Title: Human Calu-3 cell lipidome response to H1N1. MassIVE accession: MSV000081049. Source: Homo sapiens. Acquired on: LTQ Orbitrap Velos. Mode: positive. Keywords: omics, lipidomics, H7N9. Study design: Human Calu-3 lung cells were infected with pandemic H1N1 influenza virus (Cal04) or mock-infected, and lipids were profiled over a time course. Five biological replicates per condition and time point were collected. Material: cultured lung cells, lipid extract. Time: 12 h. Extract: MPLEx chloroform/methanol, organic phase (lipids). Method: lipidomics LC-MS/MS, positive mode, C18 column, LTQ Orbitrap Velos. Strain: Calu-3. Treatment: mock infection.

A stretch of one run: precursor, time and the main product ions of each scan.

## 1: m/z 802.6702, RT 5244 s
183.9716:100 | 185.0918:4 | 619.6299:3 | 720.8348:4 | 742.6385:5 | 745.0084:5 | 758.5454:4 | 759.5658:10 | 770.8339:4 | 784.7550:11

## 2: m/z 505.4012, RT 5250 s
417.2059:8 | 445.1534:29 | 446.2872:25 | 447.2204:37 | 448.2050:9 | 469.4661:12 | 487.4342:100 | 488.2057:32 | 488.9312:9 | 496.9208:31

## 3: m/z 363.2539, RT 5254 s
149.0571:18 | 247.1130:75 | 265.1463:18 | 275.2096:11 | 303.0147:100 | 305.0426:26 | 307.0789:15 | 321.1219:11 | 345.1973:62 | 346.2261:14

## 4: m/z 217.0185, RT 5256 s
129.1484:18 | 155.1386:52 | 157.1003:68 | 173.1661:33 | 175.0280:4 | 181.0302:7 | 199.1266:100 | 199.9456:10 | 200.7701:13

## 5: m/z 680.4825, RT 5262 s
451.8549:13 | 584.3818:20 | 595.1956:28 | 619.4302:12 | 620.3998:32 | 621.6025:12 | 624.5076:16 | 644.1111:13 | 662.4748:100 | 663.5262:63

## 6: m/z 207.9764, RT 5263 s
151.1145:33 | 161.1087:16 | 165.0452:57 | 166.1287:44 | 166.9133:17 | 172.0682:20 | 179.0745:18 | 190.2029:100 | 191.1154:85 | 205.1605:50

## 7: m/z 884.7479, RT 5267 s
183.9899:100 | 601.5742:6 | 628.7144:8 | 784.9309:5 | 824.5693:22 | 825.9023:6 | 865.4082:5 | 866.5795:21 | 867.5499:15 | 868.2220:6

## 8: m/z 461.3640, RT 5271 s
155.1773:19 | 289.0301:30 | 303.2549:19 | 384.3194:10 | 401.1691:64 | 403.3181:32 | 419.2156:13 | 443.2747:100 | 444.4221:46 | 445.4158:10

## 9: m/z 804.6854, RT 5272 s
183.9905:100 | 547.7062:3 | 591.5444:12 | 720.3558:3 | 744.4668:10 | 745.6129:11 | 760.5198:3 | 761.7190:7 | 786.6273:4 | 787.6084:19

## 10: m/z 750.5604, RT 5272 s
184.0731:100 | 185.0766:18 | 186.0775:8 | 205.9671:4 | 207.9621:4 | 316.9032:7 | 387.2898:8 | 398.9940:10 | 399.9959:10 | 400.9971:23

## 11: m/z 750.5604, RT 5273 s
183.9435:80 | 387.2506:22 | 609.7161:20 | 665.1338:31 | 690.4443:54 | 691.9794:100 | 707.6141:20 | 731.7935:21 | 732.5820:94 | 733.7434:27

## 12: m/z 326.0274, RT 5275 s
265.0047:7 | 265.9879:100 | 266.9938:34 | 308.1635:6 | 309.1794:4
